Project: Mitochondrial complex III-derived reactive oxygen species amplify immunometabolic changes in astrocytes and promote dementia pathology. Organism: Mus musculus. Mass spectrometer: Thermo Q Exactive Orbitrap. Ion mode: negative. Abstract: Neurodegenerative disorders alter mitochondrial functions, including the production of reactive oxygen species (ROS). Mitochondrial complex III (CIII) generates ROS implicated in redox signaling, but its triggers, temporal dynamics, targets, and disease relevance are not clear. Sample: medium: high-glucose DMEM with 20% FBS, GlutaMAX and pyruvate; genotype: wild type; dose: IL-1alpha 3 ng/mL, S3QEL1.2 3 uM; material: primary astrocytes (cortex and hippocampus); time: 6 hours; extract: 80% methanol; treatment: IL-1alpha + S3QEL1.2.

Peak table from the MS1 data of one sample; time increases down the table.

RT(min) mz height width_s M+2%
11.13 178.051 3.8e4 8 -
11.13 150.019 3.4e4 18 -
11.13 149.994 3.3e4 19 -
11.13 155.021 3.0e4 7 -
11.15 228.064 2.3e5 12 -
11.15 280.035 2.0e5 14 -
11.15 584.167 1.9e5 10 37
11.15 143.071 1.0e5 97 -
11.15 891.249 6.0e4 7 -
11.15 169.040 5.4e4 10 -
11.15 177.078 4.5e4 20 -
11.15 82.041 3.7e4 47 -
11.15 135.020 3.7e4 14 -
11.15 121.040 3.3e4 8 -
11.15 770.184 2.9e4 6 -
11.17 425.146 1.7e5 10 -
11.17 257.176 7.7e4 83 -
11.17 401.129 5.9e4 26 -
11.17 114.028 5.7e4 34 -
11.17 243.077 5.5e4 10 -
11.17 334.126 5.0e4 12 -
11.17 256.236 4.0e4 17 -
11.17 182.058 3.9e4 8 -
11.17 142.026 3.5e4 19 -
11.17 151.061 3.5e4 19 -
11.19 175.061 2.0e5 13 -
11.19 243.098 1.7e5 15 -
11.19 708.184 1.2e5 8 -
11.19 672.208 8.3e4 10 -
11.19 205.072 7.1e4 24 -
11.19 730.167 6.2e4 7 -
11.19 138.031 6.1e4 26 -
11.19 154.051 5.8e4 81 -
11.19 350.049 5.1e4 15 -
11.19 337.094 4.5e4 5 -
11.19 150.002 3.2e4 17 -
11.19 694.189 3.2e4 5 -
11.21 154.027 3.9e5 13 -
11.21 159.066 2.1e5 20 -
11.21 306.052 1.8e5 17 -
11.21 309.084 1.0e5 17 -
11.21 547.102 9.1e4 13 -
11.21 94.030 7.8e4 84 -
11.21 306.110 7.2e4 7 -
11.21 144.038 5.8e4 20 -
11.21 135.050 3.8e4 10 -
11.21 569.082 3.7e4 8 -
11.23 306.091 4.0e5 20 -
11.23 116.972 1.5e5 40 -
11.23 306.217 8.8e4 18 -
11.23 185.082 6.4e4 47 -
11.23 525.118 5.9e4 11 -
11.23 979.290 5.9e4 7 -
11.23 123.902 5.8e4 30 -
11.23 244.059 5.6e4 8 -
11.25 74.025 3.5e5 6 -
11.25 76.521 2.4e5 17 -
11.25 146.025 1.6e5 39 -
11.25 127.040 6.7e4 84 -
11.25 426.161 6.5e4 14 -
11.25 304.060 6.4e4 14 -
11.25 149.045 6.1e4 20 -
11.25 549.098 5.7e4 12 -
11.25 487.181 5.6e4 12 -
11.25 108.045 4.4e4 14 -
11.25 322.113 4.0e4 10 -
11.25 354.053 3.7e4 5 -
11.25 160.007 3.5e4 15 -
11.25 163.015 3.3e4 14 -
11.27 796.226 3.6e5 12 15
11.27 230.022 2.1e5 15 -
11.27 818.208 1.2e5 10 -
11.27 341.109 8.0e4 26 -
11.27 152.035 7.3e4 97 -
11.27 587.119 6.8e4 17 -
11.27 114.002 5.5e4 76 -
11.27 388.066 5.5e4 8 -
11.27 199.170 5.2e4 21 -
11.27 840.187 5.1e4 10 -
11.27 263.035 3.6e4 10 -
11.27 364.023 3.0e4 8 -
11.29 555.116 1.8e5 10 -
11.29 92.975 1.8e5 93 -
11.29 511.124 1.3e5 17 -
11.29 406.001 1.2e5 11 -
11.29 254.078 8.9e4 15 -
11.29 364.035 7.7e4 14 -
11.29 344.032 7.1e4 21 -
11.29 548.095 7.0e4 6 -
11.29 386.002 6.4e4 13 -
11.29 386.016 6.1e4 12 -
11.29 177.034 3.7e4 13 -
11.29 316.115 3.3e4 13 -
11.29 178.973 3.2e4 10 -
11.31 164.071 1.6e5 91 -
11.31 388.000 7.6e4 12 -
11.31 794.263 5.2e4 8 -
11.31 291.028 4.9e4 18 -
11.31 119.025 4.1e4 17 -
11.31 631.176 4.0e4 7 -
